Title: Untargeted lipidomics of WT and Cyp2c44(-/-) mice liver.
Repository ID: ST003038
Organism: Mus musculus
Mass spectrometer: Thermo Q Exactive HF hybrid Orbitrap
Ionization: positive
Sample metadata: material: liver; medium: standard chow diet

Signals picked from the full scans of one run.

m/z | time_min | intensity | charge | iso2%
616.6034 | 9.33 | 9.8e6 | 1 | 12
798.6843 | 9.33 | 9.4e6 | 1 | -
818.6644 | 9.33 | 9.2e6 | 1 | -
668.5825 | 9.33 | 8.9e6 | 1 | -
786.6031 | 9.33 | 5.7e6 | - | -
706.7448 | 9.33 | 5.6e6 | 1 | -
760.6233 | 9.33 | 5.2e6 | 1 | -
878.7457 | 9.33 | 5.1e6 | 1 | -
954.7750 | 9.33 | 3.8e6 | 1 | -
910.7511 | 9.33 | 3.5e6 | 1 | -
884.7355 | 9.33 | 2.6e6 | 1 | -
1176.8551 | 9.33 | 2.5e6 | 1 | 29
674.6093 | 9.33 | 2.5e6 | - | -
960.7670 | 9.33 | 2.2e6 | - | -
1047.8100 | 9.33 | 2.2e6 | 1 | -
974.7524 | 9.33 | 2.1e6 | - | -
980.7926 | 9.33 | 2.0e6 | 1 | -
792.5557 | 9.33 | 1.7e6 | - | -
768.5563 | 9.33 | 1.6e6 | 1 | -
648.5937 | 9.33 | 1.5e6 | - | -
834.8293 | 9.33 | 1.1e6 | - | -
997.7897 | 9.33 | 1.1e6 | 1 | -
1030.7867 | 9.33 | 1.1e6 | - | -
858.7223 | 9.33 | 9.9e5 | - | -
862.7511 | 9.34 | 8.5e6 | 1 | -
590.5872 | 9.34 | 7.5e6 | 1 | -
880.7603 | 9.34 | 6.8e6 | 1 | -
631.5655 | 9.34 | 6.2e6 | 1 | -
569.4927 | 9.34 | 5.8e6 | 1 | -
367.3202 | 9.34 | 5.7e6 | 1 | -
770.6309 | 9.34 | 4.5e6 | 1 | -
698.6095 | 9.34 | 4.1e6 | 1 | 17
956.7907 | 9.34 | 3.6e6 | 1 | -
934.7507 | 9.34 | 3.1e6 | 1 | -
874.6549 | 9.34 | 2.7e6 | - | -
551.4813 | 9.34 | 2.6e6 | 1 | -
642.5674 | 9.34 | 2.5e6 | - | -
649.5723 | 9.34 | 2.2e6 | - | -
1352.3496 | 9.34 | 2.2e6 | 1 | -
853.7295 | 9.34 | 2.2e6 | 1 | -
369.3511 | 9.34 | 2.2e6 | 1 | -
586.5186 | 9.34 | 2.1e6 | - | -
448.3497 | 9.34 | 2.0e6 | - | -
780.6732 | 9.34 | 1.8e6 | 1 | -
828.6472 | 9.34 | 1.8e6 | - | -
759.6407 | 9.34 | 1.8e6 | - | -
848.7343 | 9.34 | 1.6e6 | 1 | -
982.8051 | 9.34 | 1.5e6 | 1 | -
680.4814 | 9.34 | 1.4e6 | - | -
918.7801 | 9.34 | 1.1e6 | - | -
984.7645 | 9.34 | 1.0e6 | 1 | -
575.5037 | 9.34 | 9.8e5 | - | -
339.2890 | 9.36 | 8.7e6 | 1 | -
605.5493 | 9.36 | 7.7e6 | 1 | 11
341.3047 | 9.36 | 6.1e6 | 1 | -
1263.1400 | 9.36 | 4.0e6 | - | -
1289.1533 | 9.36 | 3.8e6 | - | -
802.6348 | 9.36 | 3.4e6 | 1 | -
623.5626 | 9.36 | 2.9e6 | - | -
598.5769 | 9.36 | 1.9e6 | - | -
313.2734 | 9.36 | 1.8e6 | - | -
579.5339 | 9.36 | 1.7e6 | - | -
828.6912 | 9.37 | 8.3e6 | 1 | -
203.9274 | 9.37 | 8.1e6 | 2 | -
204.1719 | 9.37 | 5.6e6 | - | -
981.2807 | 9.37 | 4.7e6 | 1 | 48
204.1781 | 9.37 | 4.3e6 | - | -
980.2797 | 9.37 | 4.3e6 | - | -
1562.9985 | 9.37 | 1.3e6 | 1 | -
1073.8319 | 9.39 | 1.0e6 | 1 | -
1463.3186 | 9.40 | 7.1e6 | 1 | 50
858.6942 | 9.40 | 1.8e6 | - | -
837.6778 | 9.40 | 1.1e6 | - | -
594.5824 | 9.42 | 9.2e6 | 1 | -
734.6315 | 9.42 | 5.7e6 | 1 | -
654.6400 | 9.42 | 5.0e6 | 1 | -
814.7045 | 9.42 | 2.6e6 | - | -
880.7148 | 9.42 | 2.3e6 | - | -
856.7125 | 9.42 | 1.9e6 | - | -
742.6334 | 9.42 | 1.3e6 | - | -
818.8353 | 9.42 | 1.3e6 | - | -
1519.3551 | 9.42 | 1.2e6 | 1 | 67
794.6854 | 9.42 | 1.1e6 | 1 | -
784.6463 | 9.43 | 4.1e6 | 1 | -
773.6526 | 9.43 | 3.0e6 | 1 | -
860.7373 | 9.43 | 2.9e6 | - | -
1014.7555 | 9.43 | 2.7e6 | - | -
1314.1954 | 9.43 | 1.6e6 | - | -
950.7892 | 9.43 | 1.3e6 | - | -
810.6655 | 9.43 | 1.1e6 | - | -
1493.3409 | 9.43 | 1.0e6 | 1 | -
949.7852 | 9.43 | 1.0e6 | - | -
912.7672 | 9.44 | 7.8e6 | 1 | -
680.6196 | 9.44 | 5.2e6 | 1 | -
1488.9880 | 9.44 | 2.9e6 | 1 | -
861.7422 | 9.44 | 2.8e6 | - | -
746.6302 | 9.44 | 2.7e6 | 1 | -
964.7391 | 9.44 | 2.3e6 | 1 | -
869.7259 | 9.44 | 1.9e6 | 1 | -
700.6248 | 9.44 | 1.8e6 | - | -
1438.9713 | 9.44 | 1.7e6 | 1 | -
497.4718 | 9.44 | 1.7e6 | - | -
924.7724 | 9.44 | 9.9e5 | - | -
1464.9882 | 9.46 | 1.0e7 | 1 | -
654.6040 | 9.46 | 7.6e6 | 1 | 12
804.6854 | 9.46 | 5.9e6 | 1 | 18
908.7879 | 9.46 | 5.7e6 | 1 | 15
1054.2983 | 9.46 | 5.6e6 | 1 | 96
1023.8109 | 9.46 | 2.0e6 | 1 | -
1049.8284 | 9.46 | 1.8e6 | 1 | -
862.6943 | 9.46 | 1.8e6 | 1 | -
628.5871 | 9.46 | 1.4e6 | - | -
383.3306 | 9.46 | 1.4e6 | - | -
647.5056 | 9.46 | 1.3e6 | 1 | -
738.6207 | 9.46 | 1.2e6 | - | -
1040.7708 | 9.47 | 1.0e7 | 1 | -
651.6488 | 9.47 | 9.3e6 | - | -
881.7630 | 9.47 | 3.9e6 | 1 | -
836.7349 | 9.47 | 2.3e6 | 1 | -
778.8028 | 9.47 | 1.5e6 | 1 | -
1565.0190 | 9.47 | 1.1e6 | - | -
876.7673 | 9.47 | 1.0e6 | - | -
938.7813 | 9.49 | 9.6e6 | 1 | -
846.6957 | 9.49 | 9.3e6 | 1 | 13
936.7676 | 9.49 | 8.1e6 | 1 | -
934.8064 | 9.49 | 5.8e6 | 1 | 17
855.7450 | 9.49 | 5.0e6 | 1 | -
748.7925 | 9.49 | 4.9e6 | 1 | -
914.7250 | 9.49 | 4.6e6 | 1 | -
964.7953 | 9.49 | 4.1e6 | 1 | -
962.7805 | 9.49 | 3.9e6 | 1 | -
748.6467 | 9.49 | 3.9e6 | 1 | -
813.6867 | 9.49 | 3.0e6 | 1 | -
888.7110 | 9.49 | 2.4e6 | 1 | -
958.8052 | 9.49 | 2.3e6 | 1 | -
838.7493 | 9.49 | 2.1e6 | 1 | -
960.8208 | 9.49 | 2.0e6 | 1 | -
1258.2338 | 9.49 | 1.9e6 | 1 | 94
951.8001 | 9.49 | 1.7e6 | 1 | -
214.0894 | 9.49 | 1.6e6 | - | -
871.7404 | 9.49 | 1.4e6 | - | -
557.4562 | 9.49 | 1.4e6 | - | -
644.6359 | 9.49 | 1.2e6 | - | -
999.8090 | 9.49 | 1.2e6 | - | -
577.5188 | 9.49 | 1.2e6 | - | -
897.7569 | 9.49 | 1.1e6 | - | -
283.2055 | 9.49 | 1.0e6 | - | -
826.7188 | 9.49 | 1.0e6 | - | -
625.6335 | 9.50 | 1.0e7 | 1 | -
1491.0027 | 9.50 | 8.7e6 | 1 | -
760.6463 | 9.50 | 4.6e6 | 1 | -
786.6616 | 9.50 | 2.3e6 | - | -
798.6627 | 9.50 | 2.2e6 | 1 | 29
828.6518 | 9.50 | 1.8e6 | - | -
718.6329 | 9.50 | 1.2e6 | - | -
659.5960 | 9.50 | 1.2e6 | - | -
573.4515 | 9.50 | 1.1e6 | - | -
670.5985 | 9.51 | 9.6e6 | 1 | 11
1272.2489 | 9.51 | 8.7e6 | 1 | 44
720.6510 | 9.51 | 7.2e6 | 1 | -
1042.7815 | 9.51 | 3.5e6 | 1 | 35
1414.9716 | 9.51 | 2.8e6 | 1 | -
573.4878 | 9.51 | 1.5e6 | - | -
1449.9769 | 9.53 | 4.1e6 | 1 | -
1016.7702 | 9.53 | 2.7e6 | 1 | -
339.2893 | 9.53 | 2.0e6 | - | -
607.5653 | 9.53 | 2.0e6 | - | -
633.5815 | 9.53 | 1.9e6 | - | -
843.7329 | 9.54 | 7.9e6 | 1 | -
369.3513 | 9.54 | 2.8e6 | 1 | -
626.6090 | 9.54 | 2.0e6 | - | -
201.1634 | 9.55 | 7.5e6 | 1 | 46
268.1277 | 9.55 | 4.2e6 | - | -
270.3314 | 9.55 | 3.9e6 | - | -
227.1792 | 9.55 | 3.8e6 | - | -
214.1716 | 9.55 | 1.7e6 | - | -
1130.3132 | 9.55 | 1.7e6 | - | -
1128.3139 | 9.55 | 1.2e6 | - | -
367.3357 | 9.57 | 2.6e6 | 1 | -
203.1662 | 9.57 | 2.3e6 | - | -
203.4108 | 9.57 | 2.0e6 | - | -
203.4169 | 9.57 | 1.3e6 | - | -
864.7093 | 9.59 | 8.3e6 | 1 | -
915.7855 | 9.59 | 7.1e6 | - | -
684.6145 | 9.59 | 6.9e6 | 1 | -
866.7799 | 9.59 | 5.8e6 | 1 | 20
762.6618 | 9.59 | 5.5e6 | 1 | -
788.6773 | 9.59 | 5.4e6 | 1 | -
1445.2645 | 9.59 | 3.7e6 | - | -
638.6451 | 9.59 | 2.4e6 | - | -
1519.0288 | 9.59 | 2.0e6 | 1 | -
676.6616 | 9.59 | 1.7e6 | - | -
295.2268 | 9.59 | 1.4e6 | - | -
774.6625 | 9.59 | 1.3e6 | 1 | -
625.5195 | 9.59 | 1.0e6 | - | -
918.8120 | 9.60 | 8.2e6 | 1 | -
980.7704 | 9.60 | 4.8e6 | 1 | -
1018.7860 | 9.60 | 4.8e6 | 1 | -
838.6933 | 9.60 | 4.2e6 | 1 | -
663.5728 | 9.60 | 3.5e6 | 1 | -
1202.3336 | 9.60 | 3.2e6 | 1 | -
1455.0024 | 9.60 | 2.0e6 | 1 | -
539.4454 | 9.60 | 2.0e6 | 1 | -
832.7110 | 9.60 | 1.9e6 | - | -
840.7639 | 9.60 | 1.7e6 | 1 | -
682.6359 | 9.60 | 1.7e6 | 1 | -
944.8222 | 9.60 | 1.6e6 | 1 | -
820.8495 | 9.60 | 1.2e6 | - | -
902.7839 | 9.60 | 1.1e6 | 1 | -
776.6782 | 9.62 | 2.2e6 | 1 | -
383.3306 | 9.62 | 2.0e6 | - | -
967.8164 | 9.62 | 1.4e6 | - | -
708.6510 | 9.62 | 1.0e6 | 1 | -
601.5190 | 9.64 | 7.7e6 | 1 | -
285.2212 | 9.64 | 5.3e6 | - | -
750.6618 | 9.64 | 4.6e6 | 1 | 13
1451.9914 | 9.64 | 4.2e6 | 1 | 47
874.7267 | 9.64 | 3.9e6 | 1 | -
1416.9874 | 9.64 | 2.2e6 | 1 | -
802.6923 | 9.64 | 1.6e6 | - | -
1044.8006 | 9.64 | 1.5e6 | 1 | -
852.7072 | 9.64 | 1.2e6 | 1 | -
826.6951 | 9.64 | 1.0e6 | 1 | -
722.6668 | 9.65 | 6.6e6 | 1 | -
814.6940 | 9.65 | 5.2e6 | - | -
724.6453 | 9.65 | 5.1e6 | 1 | -
878.7259 | 9.65 | 3.1e6 | 1 | -
646.6503 | 9.65 | 2.9e6 | 1 | -
790.8390 | 9.65 | 2.0e6 | 1 | -
930.7555 | 9.67 | 6.2e6 | 1 | -
954.7549 | 9.67 | 4.1e6 | 1 | -
904.7413 | 9.67 | 4.1e6 | 1 | -
203.1792 | 9.67 | 4.1e6 | - | -
828.7105 | 9.67 | 1.7e6 | - | -
1521.0459 | 9.67 | 1.3e6 | 1 | -
934.7508 | 9.67 | 1.3e6 | - | -
696.6512 | 9.68 | 8.9e6 | 1 | -
610.6141 | 9.68 | 4.2e6 | 1 | -
910.7510 | 9.68 | 2.2e6 | 1 | -
698.6290 | 9.68 | 1.7e6 | - | -
654.6390 | 9.68 | 1.5e6 | - | -
670.6360 | 9.68 | 1.3e6 | - | -
884.7367 | 9.68 | 1.0e6 | - | -
1046.8137 | 9.68 | 9.8e5 | - | -
865.7710 | 9.69 | 4.4e6 | - | -
1276.3512 | 9.69 | 3.6e6 | 1 | -
834.7194 | 9.69 | 3.6e6 | 1 | -
942.8059 | 9.69 | 3.3e6 | 1 | -
808.7016 | 9.69 | 2.3e6 | - | -
902.9305 | 9.69 | 2.0e6 | 1 | -
430.3756 | 9.69 | 1.6e6 | - | -
1457.0210 | 9.69 | 1.5e6 | 1 | -
1483.0335 | 9.69 | 1.5e6 | - | -
445.3670 | 9.69 | 1.3e6 | - | -
888.9133 | 9.69 | 1.2e6 | 1 | -
982.7840 | 9.71 | 4.6e6 | 1 | -
236.1882 | 9.71 | 4.0e6 | - | -
854.7260 | 9.71 | 3.2e6 | 1 | -
229.6845 | 9.71 | 3.1e6 | - | -
860.7381 | 9.71 | 2.9e6 | 1 | -
920.8215 | 9.71 | 2.7e6 | 1 | 27
236.4390 | 9.71 | 2.7e6 | - | -
236.1959 | 9.71 | 2.6e6 | - | -
712.6470 | 9.71 | 2.4e6 | 1 | -
636.6660 | 9.71 | 2.2e6 | - | -
229.6919 | 9.71 | 2.1e6 | - | -
229.9354 | 9.71 | 1.9e6 | - | -
236.4467 | 9.71 | 1.8e6 | - | -
229.9427 | 9.71 | 1.3e6 | - | -
904.7996 | 9.71 | 1.3e6 | 1 | -
223.1808 | 9.71 | 1.1e6 | - | -
878.7824 | 9.71 | 1.1e6 | - | -
956.7697 | 9.73 | 5.9e6 | 1 | -
553.4961 | 9.73 | 2.2e6 | - | -
213.1634 | 9.73 | 2.1e6 | - | -
367.3358 | 9.73 | 1.5e6 | - | -
242.1881 | 9.73 | 1.2e6 | - | -
201.1633 | 9.73 | 1.2e6 | - | -
872.7502 | 9.73 | 1.1e6 | - | -
960.9726 | 9.73 | 1.0e6 | 1 | -
1445.0177 | 9.74 | 7.4e6 | 1 | 45
1497.0486 | 9.74 | 6.6e6 | 1 | 47
886.7521 | 9.74 | 4.7e6 | 1 | -
1351.3694 | 9.74 | 4.2e6 | 1 | 86
678.6768 | 9.74 | 3.0e6 | 1 | -
1455.0108 | 9.74 | 1.4e6 | - | -
778.6931 | 9.76 | 5.2e6 | 1 | 13
429.3721 | 9.76 | 4.6e6 | - | -
752.6763 | 9.76 | 3.4e6 | 1 | -
1419.0012 | 9.76 | 2.0e6 | 1 | -
285.2210 | 9.78 | 7.3e6 | 1 | -
958.7847 | 9.78 | 6.3e6 | 1 | -
804.7095 | 9.78 | 5.4e6 | 1 | 17
919.8146 | 9.78 | 4.9e6 | - | -
267.2106 | 9.78 | 4.6e6 | 1 | -
832.8870 | 9.78 | 3.7e6 | 1 | -
912.7665 | 9.78 | 3.4e6 | 1 | -
936.7620 | 9.78 | 2.9e6 | - | -
984.7985 | 9.78 | 2.0e6 | 1 | -
803.6928 | 9.78 | 1.8e6 | - | -
242.6919 | 9.78 | 1.3e6 | 2 | -
203.1791 | 9.79 | 4.6e6 | 1 | -
223.6916 | 9.79 | 2.1e6 | - | -
945.8204 | 9.79 | 1.6e6 | - | -
930.9621 | 9.79 | 1.3e6 | 1 | -
792.5533 | 9.79 | 1.2e6 | 1 | -
303.2316 | 9.81 | 4.5e6 | 1 | -
223.6846 | 9.81 | 2.8e6 | - | -
223.9354 | 9.81 | 1.8e6 | - | -
776.7508 | 9.81 | 1.6e6 | - | -
223.9425 | 9.81 | 1.3e6 | - | -
944.9733 | 9.81 | 1.3e6 | - | -
836.7330 | 9.81 | 1.2e6 | 1 | -
378.2117 | 9.81 | 1.2e6 | - | -
896.8753 | 9.82 | 3.3e6 | - | -
870.8560 | 9.82 | 2.8e6 | 1 | -
862.7553 | 9.82 | 2.4e6 | 1 | -
300.9926 | 9.82 | 2.3e6 | - | -
211.1808 | 9.82 | 1.5e6 | - | -
569.4930 | 9.82 | 1.1e6 | - | -
930.8182 | 9.82 | 1.1e6 | 1 | -
211.1872 | 9.82 | 1.1e6 | - | -
236.6919 | 9.84 | 3.5e6 | - | -
236.9428 | 9.84 | 2.4e6 | - | -
896.6885 | 9.84 | 2.3e6 | - | -
236.6997 | 9.84 | 2.3e6 | - | -
752.6327 | 9.84 | 2.0e6 | 1 | -
1448.0318 | 9.84 | 1.9e6 | - | -
217.9356 | 9.84 | 1.9e6 | - | -
236.9504 | 9.84 | 1.6e6 | - | -
230.1884 | 9.85 | 9.0e6 | - | -
230.1957 | 9.85 | 6.1e6 | - | -
230.4391 | 9.85 | 5.9e6 | - | -
230.4465 | 9.85 | 3.8e6 | - | -
217.6847 | 9.85 | 3.1e6 | - | -
889.7735 | 9.85 | 2.3e6 | - | -
217.6916 | 9.85 | 2.2e6 | - | -
1499.4060 | 9.85 | 1.8e6 | 1 | -
804.7831 | 9.85 | 1.5e6 | - | -
740.6757 | 9.85 | 1.4e6 | - | -
217.9423 | 9.85 | 1.4e6 | - | -
1049.8953 | 9.85 | 1.2e6 | - | -
768.5535 | 9.85 | 1.0e6 | - | -
1023.8852 | 9.85 | 1.0e6 | - | -
638.6445 | 9.87 | 1.5e6 | 1 | -
929.8050 | 9.87 | 1.1e6 | - | -
780.7062 | 9.89 | 3.2e6 | 1 | -
1025.8368 | 9.89 | 2.8e6 | - | -
929.7629 | 9.89 | 2.2e6 | - | -
230.6916 | 9.90 | 5.2e6 | - | -
960.8007 | 9.90 | 4.9e6 | 1 | -
224.1883 | 9.90 | 3.6e6 | - | -
230.9429 | 9.90 | 3.4e6 | - | -
230.6990 | 9.90 | 3.4e6 | - | -
224.4393 | 9.90 | 2.4e6 | - | -
224.1954 | 9.90 | 2.4e6 | - | -
230.9503 | 9.90 | 2.2e6 | - | -
1574.4235 | 9.90 | 2.0e6 | - | -
874.9339 | 9.90 | 2.0e6 | - | -
224.4463 | 9.90 | 1.7e6 | - | -
237.1953 | 9.90 | 1.5e6 | - | -
923.2717 | 9.90 | 1.2e6 | - | -
958.8586 | 9.92 | 5.3e6 | 1 | -
224.6921 | 9.94 | 3.8e6 | - | -
932.8441 | 9.94 | 2.9e6 | 1 | 27
224.6992 | 9.94 | 2.5e6 | - | -
224.9430 | 9.94 | 2.4e6 | - | -
899.8945 | 9.94 | 1.9e6 | - | -
224.9502 | 9.94 | 1.6e6 | - | -
211.9355 | 9.94 | 1.5e6 | - | -
211.6847 | 9.95 | 2.6e6 | - | -
1077.9307 | 9.95 | 1.8e6 | 1 | -
211.6912 | 9.95 | 1.8e6 | - | -
847.8537 | 9.95 | 1.5e6 | - | -
211.9419 | 9.95 | 1.0e6 | - | -
218.1887 | 9.97 | 7.3e6 | - | -
218.1954 | 9.97 | 4.9e6 | - | -
218.4394 | 9.97 | 4.3e6 | - | -
873.6741 | 9.97 | 4.0e6 | - | -
1051.9151 | 9.97 | 3.6e6 | 1 | -
218.4463 | 9.97 | 3.0e6 | - | -
877.7843 | 9.97 | 1.6e6 | - | -
768.7085 | 9.99 | 5.2e6 | 1 | -
300.9866 | 9.99 | 2.3e6 | - | -
231.1957 | 10.00 | 4.1e6 | - | -
1025.8979 | 10.00 | 3.0e6 | 1 | -
231.2032 | 10.00 | 2.8e6 | - | -
962.8163 | 10.02 | 5.2e6 | 1 | -
1002.8465 | 10.02 | 4.5e6 | 1 | -
231.4469 | 10.02 | 2.7e6 | - | -
979.8432 | 10.02 | 2.0e6 | - | -
231.4541 | 10.02 | 1.8e6 | - | -
237.6998 | 10.02 | 1.1e6 | - | -
225.1962 | 10.04 | 5.6e6 | - | -
225.2032 | 10.04 | 3.9e6 | - | -
960.8739 | 10.04 | 3.2e6 | 1 | -
225.4542 | 10.04 | 2.5e6 | - | -
1039.9163 | 10.04 | 1.4e6 | - | -
225.4471 | 10.05 | 3.4e6 | - | -
218.9435 | 10.07 | 6.9e6 | - | -
